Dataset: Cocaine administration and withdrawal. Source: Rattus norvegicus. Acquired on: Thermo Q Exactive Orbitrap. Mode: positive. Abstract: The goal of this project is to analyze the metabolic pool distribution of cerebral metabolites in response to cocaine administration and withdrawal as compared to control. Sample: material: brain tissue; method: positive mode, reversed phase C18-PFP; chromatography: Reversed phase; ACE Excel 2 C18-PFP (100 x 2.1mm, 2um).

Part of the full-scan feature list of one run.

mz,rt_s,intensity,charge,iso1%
261.2,154,2.9e5,1,16
201.3,154,2.6e5,-,-
385.4,154,1.8e5,-,-
207.2,154,1.7e5,1,16
190.1,154,9.9e5,-,-
150.2,154,2.3e5,-,-
531.6,156,3.0e5,1,12
399.1,156,2.9e5,-,-
524.0,156,1.9e5,-,-
710.9,156,1.8e5,-,-
415.7,157,2.0e6,1,18
357.0,157,1.9e6,1,20
414.0,157,4.1e5,-,-
830.9,157,2.3e5,1,40
567.0,158,3.8e5,-,-
401.8,158,2.6e5,-,-
344.2,159,4.0e5,1,18
235.2,159,1.1e6,1,16
569.0,159,3.4e5,1,33
580.3,159,1.9e5,-,-
725.1,159,1.8e5,-,-
627.7,160,2.1e5,-,-
267.9,161,1.9e5,1,21
488.6,161,1.8e5,-,-
302.2,162,2.6e5,1,23
362.0,162,4.8e6,1,17
364.1,162,1.6e6,1,14
200.1,163,4.7e7,1,10
202.1,163,1.4e7,1,10
398.7,163,1.4e6,1,21
400.7,163,9.6e5,1,18
154.2,163,2.3e5,-,-
875.4,164,8.7e5,1,7
931.6,164,2.9e5,1,21
699.1,164,6.3e5,-,-
559.5,164,5.7e5,-,-
656.6,165,4.8e6,-,-
525.5,165,2.1e6,-,-
875.0,165,1.7e6,-,-
669.9,165,3.1e5,-,-
